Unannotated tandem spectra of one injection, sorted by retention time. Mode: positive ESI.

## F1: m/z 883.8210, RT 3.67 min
[169.1348,21], [173.1270,34], [183.1424,21], [199.1100,20], [201.1262,22], [226.1156,84], [229.1224,24], [308.2004,34], [340.1626,57], [341.1753,21], [344.1752,100], [346.1778,19], [426.2337,20], [453.2480,43]

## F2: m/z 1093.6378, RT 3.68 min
[199.1073,16], [227.1030,22], [229.1197,10], [247.1328,9], [325.1823,5], [342.1787,7], [344.1797,100], [345.1779,19], [346.1823,6], [455.2559,9], [472.2557,6], [554.3183,6], [583.3218,18], [584.3291,6]

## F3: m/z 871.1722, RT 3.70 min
[197.1301,18], [199.1114,22], [226.1205,26], [227.1055,39], [229.1176,12], [247.1274,17], [308.2003,17], [340.1646,42], [342.1779,17], [344.1809,100], [345.1881,20], [453.2533,17], [583.3185,33], [636.3365,12]

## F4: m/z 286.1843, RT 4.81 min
[158.0703,16], [159.0655,89], [160.0797,13], [172.0762,13], [175.0599,20], [183.0689,24], [184.0746,87], [185.0822,19], [189.0813,13], [198.0912,79], [210.0938,23], [212.1063,17], [240.1389,23], [286.1818,100]

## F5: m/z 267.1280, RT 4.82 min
[135.0955,9], [159.0704,16], [168.0854,9], [172.0739,20], [175.0733,8], [180.0931,9], [183.0648,10], [184.0740,100], [185.0880,82], [186.0918,6], [210.0913,6], [219.0070,8], [223.0818,9], [265.1901,6]

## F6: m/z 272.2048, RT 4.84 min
[158.0622,2], [159.0678,36], [160.0724,6], [168.0786,2], [172.0754,26], [173.0818,3], [184.0771,24], [185.0819,20], [186.0867,3], [187.0916,2], [199.0970,1], [214.1200,1], [270.1850,31], [272.2011,100]

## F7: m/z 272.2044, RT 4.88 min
[145.0440,3], [158.0573,2], [159.0669,31], [160.0685,5], [168.0838,4], [172.0761,25], [173.0782,8], [184.0750,18], [185.0847,12], [186.0865,4], [198.0936,3], [199.0902,2], [270.1848,26], [272.2018,100]

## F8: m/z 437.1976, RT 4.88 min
[128.0698,8], [142.9331,7], [166.0423,8], [175.0480,9], [196.0689,8], [211.0718,8], [227.0887,7], [233.0733,10], [268.0523,6], [303.1251,7], [351.1487,7], [405.1690,6], [407.0958,7], [437.1922,100]

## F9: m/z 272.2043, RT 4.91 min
[130.0678,3], [158.0600,2], [159.0685,33], [160.0682,6], [168.0819,4], [172.0749,22], [173.0797,9], [184.0764,28], [185.0829,23], [186.0874,9], [199.0972,2], [200.1107,2], [270.1860,40], [272.2013,100]

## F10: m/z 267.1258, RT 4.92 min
[105.0714,9], [119.0609,11], [135.0807,14], [136.0604,30], [159.0664,8], [168.0772,17], [172.0755,29], [182.0917,10], [184.0777,100], [185.0848,48], [186.0931,17], [200.1148,11], [210.1561,11], [265.2733,9]

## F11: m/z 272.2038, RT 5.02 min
[121.0282,17], [131.0589,14], [145.0517,17], [159.0691,100], [160.0697,23], [168.0772,31], [172.0774,45], [175.0649,36], [184.0759,39], [185.0829,28], [189.1603,16], [222.1214,13], [268.1671,15], [270.1843,37]

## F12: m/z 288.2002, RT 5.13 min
[146.0574,43], [147.0622,21], [159.0620,20], [160.0685,34], [162.0584,24], [168.0772,27], [175.0630,100], [176.0689,26], [186.0786,31], [187.0535,51], [200.1057,21], [202.1124,23], [233.1511,23], [286.1794,66]

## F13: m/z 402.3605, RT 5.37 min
[72.0849,6], [132.0533,6], [142.9560,5], [217.1341,7], [226.9640,4], [252.1111,6], [283.2589,100], [284.2609,18], [288.2037,8], [313.1437,5], [325.2139,5], [386.2028,5]

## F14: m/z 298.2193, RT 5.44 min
[159.0661,72], [168.0774,16], [172.0798,50], [173.0862,14], [184.0763,100], [184.9933,13], [185.0865,82], [186.0921,61], [187.0921,18], [236.1782,14], [244.0001,13], [249.0640,21], [259.0710,19], [275.2699,16]

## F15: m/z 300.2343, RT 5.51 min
[92.0553,4], [117.0502,4], [158.0583,3], [159.0690,13], [160.0693,9], [168.0755,4], [172.0744,17], [173.0747,6], [184.0766,25], [185.0831,16], [186.0921,7], [198.0905,2], [298.2156,55], [300.2315,100]

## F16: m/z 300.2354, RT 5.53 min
[118.0593,3], [159.0689,33], [160.0730,6], [168.0780,3], [172.0769,36], [173.0760,5], [175.0478,4], [184.0748,25], [185.0834,9], [186.0876,13], [212.2307,3], [298.2161,33], [298.3447,3], [300.2316,100]

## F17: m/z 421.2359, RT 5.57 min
[140.0899,8], [146.9836,36], [181.1041,9], [199.9797,10], [203.0455,17], [203.1106,9], [221.0539,32], [259.9540,11], [289.1243,9], [321.1428,88], [322.1434,12], [362.1873,11], [419.2027,10], [421.2321,100]

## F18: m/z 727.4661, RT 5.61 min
[142.0656,8], [228.1368,6], [229.1432,9], [243.1144,10], [260.1592,7], [303.0632,11], [332.2283,11], [347.1588,10], [421.0905,11], [449.2625,10], [595.4540,8], [642.3346,7], [668.5240,12], [727.4605,100]

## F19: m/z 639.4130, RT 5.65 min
[142.0579,6], [155.0678,9], [167.0786,5], [248.2192,5], [288.0842,6], [315.1767,8], [331.1600,6], [358.1343,5], [425.1415,7], [428.2092,7], [518.2924,5], [553.2889,12], [581.4760,7], [639.4062,100]

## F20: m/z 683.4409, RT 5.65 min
[126.0651,79], [142.0731,68], [169.0867,74], [186.0956,71], [214.1199,63], [215.1296,84], [221.1154,63], [243.1292,71], [284.1812,87], [288.1877,92], [303.1295,79], [367.1649,66], [474.3537,100], [597.3059,71]

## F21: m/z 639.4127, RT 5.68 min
[153.1257,5], [155.0877,5], [182.9875,5], [186.0872,5], [215.1195,5], [281.1276,5], [314.1969,5], [331.1838,4], [346.7080,5], [371.6617,4], [382.6786,7], [391.1918,4], [516.3073,4], [639.4041,100]

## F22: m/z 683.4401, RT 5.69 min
[144.0862,4], [155.0681,4], [214.0364,4], [229.1008,4], [263.1288,7], [288.1604,4], [297.0682,5], [326.2493,6], [348.0742,5], [350.2180,6], [365.1044,4], [597.3284,6], [648.9432,7], [683.4302,100]

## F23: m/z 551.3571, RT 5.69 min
[147.1242,4], [155.1396,4], [156.0724,7], [170.0914,4], [186.0872,4], [213.0863,4], [229.1587,7], [233.1026,4], [322.2665,5], [328.1170,5], [361.1448,5], [419.1443,7], [425.2080,11], [551.3513,100]

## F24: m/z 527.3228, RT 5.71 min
[70.0646,14], [110.0690,13], [169.0457,13], [186.0787,13], [197.1237,16], [209.1965,14], [211.1310,100], [212.1384,43], [326.2035,21], [357.1884,86], [358.2042,31], [381.2595,71], [382.2618,28], [383.1653,16]

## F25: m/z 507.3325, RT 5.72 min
[93.0675,3], [135.1145,7], [136.1200,6], [142.0593,6], [153.1264,21], [154.1353,9], [163.1071,3], [171.1385,25], [186.0874,3], [243.1338,3], [243.2242,3], [363.3408,3], [381.1964,3], [507.3285,100]

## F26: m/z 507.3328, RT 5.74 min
[101.0597,3], [107.0407,3], [135.1185,13], [136.1199,4], [142.0581,5], [153.1264,27], [154.1308,5], [171.1358,16], [172.1406,7], [215.1194,3], [283.1403,3], [381.1836,3], [436.1533,3], [507.3290,100]

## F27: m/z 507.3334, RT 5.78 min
[69.0671,2], [81.0643,2], [107.0868,3], [135.1170,5], [153.1265,28], [154.1349,4], [155.1388,2], [171.1381,6], [227.0751,3], [231.1408,2], [250.1110,2], [421.2259,2], [435.2086,2], [507.3266,100]

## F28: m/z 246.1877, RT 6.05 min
[174.1297,8], [175.0730,13], [189.1249,9], [215.1350,12], [216.1358,11], [217.1335,12], [221.1057,13], [230.1556,75], [231.1581,100], [232.1631,11], [233.1604,14]

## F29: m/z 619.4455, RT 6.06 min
[86.0947,6], [169.0782,6], [171.1316,7], [216.1391,7], [321.2595,4], [339.7518,6], [351.1719,4], [435.1216,5], [614.0110,5], [619.4377,100]

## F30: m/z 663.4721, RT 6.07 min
[128.0046,7], [163.1553,9], [180.0757,8], [213.1043,8], [233.0728,9], [260.1691,8], [315.1312,6], [379.1569,14], [435.3609,8], [449.3969,10], [461.1609,8], [565.2670,7], [573.3273,7], [663.4639,100]

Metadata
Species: Pseudomonas aeruginosa
MS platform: microTOF LC
Strain: PA14
Extract: ethyl acetate/methanol
Genotype: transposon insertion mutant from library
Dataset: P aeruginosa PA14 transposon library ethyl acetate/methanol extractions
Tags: proteomics
